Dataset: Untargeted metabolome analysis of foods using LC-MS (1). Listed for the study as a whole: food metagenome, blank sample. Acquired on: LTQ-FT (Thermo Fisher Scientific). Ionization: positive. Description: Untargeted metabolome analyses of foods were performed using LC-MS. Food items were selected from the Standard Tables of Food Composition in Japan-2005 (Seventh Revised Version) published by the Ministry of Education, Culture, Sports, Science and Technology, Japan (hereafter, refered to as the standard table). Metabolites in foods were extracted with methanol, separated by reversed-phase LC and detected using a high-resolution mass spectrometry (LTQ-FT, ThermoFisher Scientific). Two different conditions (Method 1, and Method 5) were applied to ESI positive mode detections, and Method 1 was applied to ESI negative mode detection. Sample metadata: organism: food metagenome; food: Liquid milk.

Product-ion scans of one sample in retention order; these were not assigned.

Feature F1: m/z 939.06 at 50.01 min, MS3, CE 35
dominant (over 30%): m/z 582.259	729.079	756.496	780.370	784.608	788.662	812.266	834.421	841.463	848.627	857.625	859.546	873.801	894.531	917.147	917.998	925.130	930.442

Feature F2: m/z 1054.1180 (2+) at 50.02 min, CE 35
dominant (over 30%): m/z 939.275	956.530	995.781	1151.806	1460.979	1997.941
intermediate (5 to 30%): m/z 843.483	898.654	941.292	1013.551	1094.728	1152.792	1264.823	1461.917	1667.005	1667.992	1979.250	1985.014

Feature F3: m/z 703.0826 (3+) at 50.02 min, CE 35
dominant (over 30%): m/z 664.153	939.228	995.739
intermediate (5 to 30%): m/z 626.497	833.930	834.550	1946.279	1948.860	1964.729	1972.167	1973.793	1976.934	1984.822	1993.671
minor (up to 5%): m/z 665.283	956.483	1985.698	1986.669

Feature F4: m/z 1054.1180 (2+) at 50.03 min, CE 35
dominant (over 30%): m/z 939.041	956.503	995.572	1151.743	1460.950	1667.034	1986.529
intermediate (5 to 30%): m/z 882.534	898.584	941.113	1013.397	1094.665	1209.552	1264.840	1365.819	1929.895	1955.422	1993.981

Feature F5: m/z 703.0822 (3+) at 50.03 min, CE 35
dominant (over 30%): m/z 664.126	939.082	1919.248	1939.540	1959.000	1965.813	1967.461	1986.567	1992.371
intermediate (5 to 30%): m/z 683.587	995.707	1893.419	1928.993	1945.857	1971.936	1983.724	1985.166	1997.307

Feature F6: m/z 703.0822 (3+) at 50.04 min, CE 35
dominant (over 30%): m/z 664.243	939.055	939.778	995.850
intermediate (5 to 30%): m/z 626.493	665.107	683.540	834.263	996.697	1834.796	1919.104	1941.072	1969.563	1975.643	1982.070	1992.980
minor (up to 5%): m/z 1899.825	1935.154

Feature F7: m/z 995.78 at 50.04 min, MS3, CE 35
dominant (over 30%): m/z 615.895	672.544	727.982	738.314	784.627	840.947	845.736	848.448	905.363	914.627	930.038	939.224	973.596	982.266
intermediate (5 to 30%): m/z 324.073	512.611	897.721	921.437

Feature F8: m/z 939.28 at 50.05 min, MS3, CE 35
dominant (over 30%): m/z 622.636	647.450	728.236	728.959	788.584	792.511	793.338	810.942	812.487	840.921	841.587	857.045	874.628	917.819	924.857
intermediate (5 to 30%): m/z 858.194	869.027	925.777

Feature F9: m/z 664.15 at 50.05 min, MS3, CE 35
dominant (over 30%): m/z 588.618	626.413
intermediate (5 to 30%): m/z 254.083	487.925	517.761	589.347	593.314	597.427	616.955	627.572	637.763
minor (up to 5%): m/z 432.901	461.354	478.887	574.344	607.135

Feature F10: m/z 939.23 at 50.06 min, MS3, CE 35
dominant (over 30%): m/z 711.519	712.600	719.398	769.515	810.927	818.734	840.147	857.490	875.029	882.687	917.168	925.093
intermediate (5 to 30%): m/z 597.306	625.434	728.303	732.112	797.706	841.149

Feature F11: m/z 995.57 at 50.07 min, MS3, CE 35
dominant (over 30%): m/z 614.920	729.175	735.868	785.687	824.645	841.452	857.671	867.022	882.611	897.476	913.996	918.513	930.113	939.170	956.576	973.765	981.650
intermediate (5 to 30%): m/z 784.482

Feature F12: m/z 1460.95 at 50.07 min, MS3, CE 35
dominant (over 30%): m/z 677.480	776.810	1003.656	1151.927	1315.706	1361.881	1442.637
intermediate (5 to 30%): m/z 568.492	674.195	691.482	719.640	722.628	734.618	742.662	821.770	881.632	975.406	1344.570

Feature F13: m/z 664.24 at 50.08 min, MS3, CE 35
dominant (over 30%): m/z 588.888	626.393
intermediate (5 to 30%): m/z 324.375	456.370	489.418	507.282	517.920	556.448	617.434	618.300
minor (up to 5%): m/z 574.029	574.683	580.340	627.030

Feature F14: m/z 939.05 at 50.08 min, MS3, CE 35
dominant (over 30%): m/z 604.580	615.959	690.427	711.387	719.636	729.278	775.885	793.521	817.738	826.014	841.107	857.934	866.232	874.693	883.485	889.242	916.924	925.354

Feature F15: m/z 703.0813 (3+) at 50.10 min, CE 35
dominant (over 30%): m/z 664.162	939.317	995.794
intermediate (5 to 30%): m/z 626.556	834.206	1905.431	1942.250	1945.567	1954.366	1979.974	1987.007	1993.738	1995.353
minor (up to 5%): m/z 664.989	683.491	1862.668	1963.510	1975.474

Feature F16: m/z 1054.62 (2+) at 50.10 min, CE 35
dominant (over 30%): m/z 939.341	995.780	1151.814	1460.940
intermediate (5 to 30%): m/z 898.689	941.288	956.558	1013.550	1094.730	1152.894	1209.576	1264.676	1365.801	1461.936	1666.914	1668.046	1959.884	1981.540

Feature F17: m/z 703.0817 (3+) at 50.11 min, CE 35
dominant (over 30%): m/z 1973.232	1981.642	1990.823
intermediate (5 to 30%): m/z 664.229	939.102	1824.033	1854.594	1898.665	1927.306	1931.644	1939.714	1941.600	1953.280	1966.173	1968.402	1979.494	1983.177	1983.812

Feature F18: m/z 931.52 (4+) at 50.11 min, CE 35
dominant (over 30%): m/z 901.912	1164.547
intermediate (5 to 30%): m/z 857.680	873.704	876.671	994.122	1066.705	1094.583	1131.150	1202.061	1229.394	1285.894	1314.308	1921.188	1952.238	1970.753	1997.044
minor (up to 5%): m/z 1984.526

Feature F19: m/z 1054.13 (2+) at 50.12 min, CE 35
dominant (over 30%): m/z 1905.272	1951.851	1984.645	1987.593
intermediate (5 to 30%): m/z 1923.924	1929.463	1947.249	1948.997	1949.723	1955.802	1956.981	1959.156	1962.448	1965.654	1972.006	1981.755	1993.970	1996.719

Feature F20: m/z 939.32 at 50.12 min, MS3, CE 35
dominant (over 30%): m/z 518.236	841.402	858.219	917.084	921.598	925.053
intermediate (5 to 30%): m/z 619.919	702.610	711.256	728.677	739.477	785.102	793.403	810.614	849.253	875.035	882.416	922.617

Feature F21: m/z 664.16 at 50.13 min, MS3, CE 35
dominant (over 30%): m/z 588.706
intermediate (5 to 30%): m/z 507.957	551.094	554.620	573.446	592.294	617.207	625.025	626.563	654.870
minor (up to 5%): m/z 590.710	622.713

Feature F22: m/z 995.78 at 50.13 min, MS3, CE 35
dominant (over 30%): m/z 711.448	845.017	866.950	869.075	917.519	921.890	939.179	974.018	977.984	981.728
intermediate (5 to 30%): m/z 370.652	534.169	548.494	625.317	713.660	776.731	851.447	956.506

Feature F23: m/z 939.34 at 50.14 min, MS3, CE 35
dominant (over 30%): m/z 340.687	502.559	728.050	756.186	771.769	779.548	784.377	788.849	791.977	817.511	857.490	864.419	866.187	868.238	873.558	874.725	916.383	925.301

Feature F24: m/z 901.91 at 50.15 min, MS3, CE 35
dominant (over 30%): m/z 517.883	737.076	787.229	820.137	859.233	864.277	873.563	876.935	882.579
intermediate (5 to 30%): m/z 421.590	616.187	625.384	653.616	672.549	800.955	815.993	860.008	874.573

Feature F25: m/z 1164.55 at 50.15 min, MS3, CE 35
dominant (over 30%): m/z 625.508	668.576	779.445	921.642	953.154	1021.009	1035.761	1045.572	1056.919	1094.237	1096.637	1099.779	1111.923	1126.529	1131.133	1133.162	1143.968	1144.643

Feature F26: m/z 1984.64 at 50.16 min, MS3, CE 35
dominant (over 30%): m/z 1935.284	1945.427	1952.399	1959.364	1975.146
intermediate (5 to 30%): m/z 1835.873	1855.042	1869.329	1905.505	1923.005	1937.453	1950.934	1960.220	1961.892	1965.073	1966.197	1971.441	1978.600

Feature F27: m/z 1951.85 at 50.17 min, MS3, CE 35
dominant (over 30%): m/z 1945.240
intermediate (5 to 30%): m/z 1762.666	1880.762	1907.035	1922.165
minor (up to 5%): m/z 1885.156	1896.831	1897.609	1918.976	1938.696	1941.811	1948.416

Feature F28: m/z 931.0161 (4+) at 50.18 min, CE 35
dominant (over 30%): m/z 901.910	1164.438
intermediate (5 to 30%): m/z 857.644	859.309	876.616	994.093	1002.706	1066.731	1094.529	1131.046	1202.155	1229.445	1285.951	1314.318	1908.034	1917.991	1962.526	1999.987

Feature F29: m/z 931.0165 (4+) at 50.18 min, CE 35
dominant (over 30%): m/z 901.770	1164.376
intermediate (5 to 30%): m/z 876.433	993.920	1094.291	1131.057	1229.021	1285.678	1886.596	1946.520	1951.098	1964.024	1972.014	1977.964	1982.669	1983.474	1990.052	1999.076

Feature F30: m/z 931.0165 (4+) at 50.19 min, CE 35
dominant (over 30%): m/z 901.958	1094.611	1164.621
intermediate (5 to 30%): m/z 857.904	859.432	873.564	876.692	942.148	994.232	1066.506	1131.269	1202.354	1229.401	1285.932	1314.427	1912.568	1987.025	1993.548

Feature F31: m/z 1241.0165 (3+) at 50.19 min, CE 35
dominant (over 30%): m/z 1094.700	1131.277	1151.804	1164.560	1202.487	1285.887	1314.418	1412.397	1460.994	1490.332	1490.939	1641.291	1993.321	1997.192
intermediate (5 to 30%): m/z 1066.628	1184.471	1519.223	1999.842

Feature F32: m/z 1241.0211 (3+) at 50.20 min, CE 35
dominant (over 30%): m/z 1094.691	1131.169	1151.816	1164.361	1202.099	1285.818	1314.178	1412.266	1460.897	1490.458	1641.042	1987.939
intermediate (5 to 30%): m/z 898.687	1066.608	1264.832	1519.079	1947.678	1958.076

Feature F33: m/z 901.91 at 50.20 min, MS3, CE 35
dominant (over 30%): m/z 668.820	699.214	851.441	859.126	859.818	864.639	873.509	876.692
intermediate (5 to 30%): m/z 447.925	504.475	634.739	677.732	754.111	776.493	787.245	801.273	857.618	865.771

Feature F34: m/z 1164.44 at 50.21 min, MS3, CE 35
dominant (over 30%): m/z 706.933	1006.956	1024.283	1058.252	1121.825	1131.287	1151.932
intermediate (5 to 30%): m/z 776.682	791.570	824.443	864.480	1002.279	1046.501	1047.265	1098.112	1110.001	1122.868	1132.176

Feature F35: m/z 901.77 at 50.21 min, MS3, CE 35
dominant (over 30%): m/z 819.750	864.604	873.709	876.675
intermediate (5 to 30%): m/z 574.322	643.582	711.383	794.866	796.656	835.671	836.640	857.490	877.941	882.713
minor (up to 5%): m/z 682.412

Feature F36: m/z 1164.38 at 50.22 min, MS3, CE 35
dominant (over 30%): m/z 817.042	931.006	1079.311	1092.894	1112.205	1120.950	1126.610	1131.257
intermediate (5 to 30%): m/z 559.063	683.593	778.215	864.656	1120.015	1132.540

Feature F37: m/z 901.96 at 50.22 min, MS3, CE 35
dominant (over 30%): m/z 427.248	819.874	857.492	864.264	865.023	868.741	873.690	882.466
intermediate (5 to 30%): m/z 486.209	654.802	672.677	737.527	801.051	803.374	838.424	858.156	859.350	860.324

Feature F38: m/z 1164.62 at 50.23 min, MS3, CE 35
dominant (over 30%): m/z 668.426	888.503	948.888	988.771	1024.021	1046.056	1077.699	1117.375	1131.153	1144.806	1150.081
intermediate (5 to 30%): m/z 558.689	566.768	782.280	911.637	1067.508	1088.691	1145.750

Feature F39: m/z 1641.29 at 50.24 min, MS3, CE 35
dominant (over 30%): m/z 1627.113
intermediate (5 to 30%): m/z 927.801	1490.330	1568.150	1577.668
minor (up to 5%): m/z 471.958	684.745	1020.990	1370.921	1467.462	1495.607	1501.624	1505.036	1559.460	1596.161	1618.304	1619.207	1621.855

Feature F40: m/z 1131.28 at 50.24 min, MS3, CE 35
dominant (over 30%): m/z 888.660	908.459	920.015	946.270	984.605	1001.031	1017.654	1035.353	1046.341	1057.892	1067.032	1096.354	1108.498	1113.596
intermediate (5 to 30%): m/z 756.476	992.865	1020.890	1072.474

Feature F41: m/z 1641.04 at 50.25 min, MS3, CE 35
dominant (over 30%): m/z 1627.027
intermediate (5 to 30%): m/z 927.789	974.165	992.772	1149.333	1396.910	1618.919
minor (up to 5%): m/z 1041.780	1129.986	1205.822	1490.113	1499.710	1518.841	1556.187	1603.937	1605.468	1606.523	1624.612

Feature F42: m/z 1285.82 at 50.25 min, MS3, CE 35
dominant (over 30%): m/z 720.372	824.172	869.782	892.565	993.450	1070.900	1075.499	1082.339	1098.563	1130.843	1140.088	1146.860	1155.880	1212.124	1221.504	1236.533	1269.170	1271.731

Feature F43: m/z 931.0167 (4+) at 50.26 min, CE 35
dominant (over 30%): m/z 901.879	1094.499	1164.527
intermediate (5 to 30%): m/z 857.580	859.503	876.678	994.002	1131.330	1202.223	1229.261	1286.078	1314.452	1948.539	1950.509	1974.686	1985.487	1990.329	1992.434

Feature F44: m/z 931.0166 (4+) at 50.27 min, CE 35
dominant (over 30%): m/z 901.819	1164.347	1985.179
intermediate (5 to 30%): m/z 993.959	1094.176	1131.084	1202.082	1285.747	1314.179	1888.136	1935.238	1960.385	1974.983	1975.829	1977.151	1991.723	1994.524	1999.489

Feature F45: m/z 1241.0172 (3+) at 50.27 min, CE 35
dominant (over 30%): m/z 1131.268	1151.740	1164.525	1202.158	1285.930	1314.393	1412.428	1460.956	1490.613	1641.521	1992.499
intermediate (5 to 30%): m/z 898.662	921.328	1066.711	1094.863	1184.585	1640.848	1957.422

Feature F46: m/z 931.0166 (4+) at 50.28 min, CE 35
dominant (over 30%): m/z 902.000	1164.660
intermediate (5 to 30%): m/z 857.573	859.720	873.577	876.690	994.189	1066.871	1094.589	1131.238	1131.874	1202.322	1229.403	1286.265	1314.437	1902.091	1981.732	1988.122

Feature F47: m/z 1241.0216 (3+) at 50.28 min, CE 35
dominant (over 30%): m/z 1094.673	1131.077	1151.712	1164.402	1202.039	1285.679	1314.177	1412.326	1460.902	1490.401	1641.165	1984.945
intermediate (5 to 30%): m/z 898.613	1002.628	1066.533	1184.513	1914.083	1926.975

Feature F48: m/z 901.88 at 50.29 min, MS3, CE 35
dominant (over 30%): m/z 744.624	857.449	859.310	864.723	873.663	876.647
intermediate (5 to 30%): m/z 461.863	518.029	535.412	698.964	755.959	787.238	808.162	813.846	820.302	845.255	858.183	883.050

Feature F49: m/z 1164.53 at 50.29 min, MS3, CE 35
dominant (over 30%): m/z 893.850	911.252	1034.752	1045.868	1106.987	1107.703	1127.251	1131.152	1139.282
intermediate (5 to 30%): m/z 557.486	719.614	818.507	839.537	936.779	981.995	1003.066	1026.533	1066.913

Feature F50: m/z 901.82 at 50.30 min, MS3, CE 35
dominant (over 30%): m/z 616.097	800.906	835.710	864.463	873.417	882.672
intermediate (5 to 30%): m/z 453.705	489.310	517.964	689.898	711.699	734.612	737.033	818.134	844.536	845.153	866.630	876.440

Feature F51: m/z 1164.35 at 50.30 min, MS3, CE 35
dominant (over 30%): m/z 460.083	530.931	824.559	838.658	867.792	883.081	922.109	1034.994	1151.036
intermediate (5 to 30%): m/z 347.692	486.234	518.588	547.619	864.778	976.746	1037.699	1044.013	1078.409

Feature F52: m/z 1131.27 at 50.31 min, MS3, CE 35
dominant (over 30%): m/z 686.831	790.143	794.342	826.792	857.489	888.421	964.189	984.408	992.359	1024.158	1034.132	1041.296	1049.887	1065.958	1074.764	1098.524	1109.018	1117.169

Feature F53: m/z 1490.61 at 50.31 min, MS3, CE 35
dominant (over 30%): m/z 927.479	1139.547	1476.381
intermediate (5 to 30%): m/z 523.422	597.849	710.746	741.156	928.352	1058.742	1151.636	1235.518	1253.204	1261.084	1352.722	1391.292	1411.309	1424.973	1469.690

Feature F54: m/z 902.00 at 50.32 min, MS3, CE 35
dominant (over 30%): m/z 814.245	820.125	857.516	859.471	864.747	873.898	876.718
intermediate (5 to 30%): m/z 461.308	512.103	649.493	672.744	734.305	737.751	796.456	800.951	831.121	883.108	885.268

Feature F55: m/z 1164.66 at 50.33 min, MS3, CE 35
dominant (over 30%): m/z 834.236	921.256	922.102	1002.769	1024.465	1034.617	1036.947	1046.083	1066.490	1067.665	1077.878	1084.350	1094.795	1107.743	1121.346	1131.399	1139.949	1149.755

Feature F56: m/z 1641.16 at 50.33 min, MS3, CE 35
dominant (over 30%): m/z 1627.038
intermediate (5 to 30%): m/z 974.321	1020.788	1151.852	1396.220	1425.876	1490.552	1547.293	1618.461
minor (up to 5%): m/z 927.553	993.320	1029.489	1554.060	1567.130	1568.140	1583.102	1619.178	1620.819

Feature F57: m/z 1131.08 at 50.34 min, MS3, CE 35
dominant (over 30%): m/z 670.283	879.027	888.371	895.204	909.917	919.442	966.749	981.608	982.269	985.540	1002.578	1011.947	1074.164	1081.707	1087.760	1098.668	1113.229	1117.202

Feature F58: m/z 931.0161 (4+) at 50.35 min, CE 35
dominant (over 30%): m/z 901.640	1094.402	1164.342	1952.834	1954.938	1959.124	1967.845	1983.323	1999.773
intermediate (5 to 30%): m/z 1928.608	1939.073	1940.751	1944.130	1966.166	1972.564	1977.666	1982.245	1991.090

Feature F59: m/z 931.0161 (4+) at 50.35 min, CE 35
dominant (over 30%): m/z 902.010	1164.616
intermediate (5 to 30%): m/z 857.793	876.858	993.983	994.593	1066.857	1094.643	1131.025	1131.693	1202.110	1229.461	1285.856	1314.439	1983.626	1994.134	1995.532	1996.657

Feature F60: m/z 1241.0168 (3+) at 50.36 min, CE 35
dominant (over 30%): m/z 1094.677	1131.125	1131.766	1151.743	1164.493	1202.232	1285.924	1314.377	1412.497	1460.958	1490.679	1641.233	1971.194
intermediate (5 to 30%): m/z 898.658	921.235	1066.697	1184.538	1967.430

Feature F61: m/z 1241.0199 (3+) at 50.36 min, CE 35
dominant (over 30%): m/z 1066.555	1094.704	1131.248	1151.766	1164.361	1202.099	1285.758	1314.195	1412.312	1460.982	1490.396	1640.968	1977.156
intermediate (5 to 30%): m/z 1264.837	1519.007	1641.618	1962.160	1998.139

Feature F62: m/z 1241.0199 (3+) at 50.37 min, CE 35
dominant (over 30%): m/z 1066.809	1131.352	1151.817	1164.573	1184.716	1202.321	1285.957	1314.499	1461.016	1490.760	1641.259	1642.026	1966.218
intermediate (5 to 30%): m/z 1094.666	1412.253	1413.023	1903.471	1962.357

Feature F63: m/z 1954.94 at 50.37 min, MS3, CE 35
dominant (over 30%): m/z 1856.795	1859.090	1892.128	1904.976	1937.599
intermediate (5 to 30%): m/z 1771.452	1835.124	1847.713	1874.486	1879.687	1887.171	1899.611	1908.621	1919.674	1927.969	1942.969	1944.634	1948.763

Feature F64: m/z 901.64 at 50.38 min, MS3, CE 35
dominant (over 30%): m/z 434.626	680.617	730.668	860.244	874.290	878.966

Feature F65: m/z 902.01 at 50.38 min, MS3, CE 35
dominant (over 30%): m/z 801.545	831.035	845.309	854.958	857.683	859.450	864.512	866.973	871.419	873.670	882.728	885.385
intermediate (5 to 30%): m/z 523.752	668.543	672.579	743.340	820.192	851.375

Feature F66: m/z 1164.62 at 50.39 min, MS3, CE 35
dominant (over 30%): m/z 1046.524	1121.747	1131.321	1144.724
intermediate (5 to 30%): m/z 637.739	668.380	836.338	893.713	921.599	960.640	1034.723	1066.967	1091.622	1094.349	1112.694	1122.357	1132.616	1149.591

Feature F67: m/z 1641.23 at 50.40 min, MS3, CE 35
dominant (over 30%): m/z 1626.923
intermediate (5 to 30%): m/z 855.574	927.574	1020.952	1299.285	1480.712	1531.847	1537.969	1567.472	1610.250	1619.339	1627.535
minor (up to 5%): m/z 929.442	1149.854	1209.622	1313.027	1358.923	1411.869

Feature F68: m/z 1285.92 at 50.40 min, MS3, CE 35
dominant (over 30%): m/z 591.309	918.285	987.738	1046.209	1047.114	1098.862	1107.749	1130.893	1140.117	1154.572	1201.151	1226.786	1229.019	1237.496	1250.175	1259.690
intermediate (5 to 30%): m/z 736.360	1099.517

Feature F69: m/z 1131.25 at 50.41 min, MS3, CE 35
dominant (over 30%): m/z 757.562	774.686	827.082	838.585	860.443	915.923	982.071	993.396	1002.637	1018.666	1026.305	1035.665	1046.161	1056.483	1074.523	1097.123	1108.918	1112.841

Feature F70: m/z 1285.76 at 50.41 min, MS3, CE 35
dominant (over 30%): m/z 486.231	504.430	591.431	704.633	881.524	1032.943	1045.901	1075.610	1100.621	1106.115	1121.894	1134.851	1177.644	1203.889	1236.127	1263.323	1270.117	1273.607

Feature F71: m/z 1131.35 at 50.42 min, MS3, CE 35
dominant (over 30%): m/z 574.639	838.602	841.603	888.653	917.564	929.110	981.601	985.520	992.152	1001.585	1010.442	1035.134	1036.680	1052.364	1074.552	1098.335	1114.166	1117.310

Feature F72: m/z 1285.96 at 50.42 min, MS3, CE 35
dominant (over 30%): m/z 1037.431	1186.499	1236.391
intermediate (5 to 30%): m/z 510.591	556.152	720.211	853.416	920.219	946.051	1017.863	1126.555	1138.566	1167.629	1182.994	1200.676	1203.552	1226.756	1268.810

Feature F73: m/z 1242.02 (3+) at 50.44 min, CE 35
dominant (over 30%): m/z 1094.745	1131.099	1131.747	1151.799	1164.674	1202.425	1285.828	1286.718	1314.772	1412.940	1460.913	1462.021	1490.259	1491.063	1641.195	1641.941
intermediate (5 to 30%): m/z 1152.770	1184.594

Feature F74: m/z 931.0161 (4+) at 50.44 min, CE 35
dominant (over 30%): m/z 902.031	1164.790
intermediate (5 to 30%): m/z 857.929	873.772	876.692	994.206	1002.716	1066.404	1067.219	1094.437	1095.076	1131.319	1164.101	1202.500	1229.515	1285.834	1314.420	1987.340
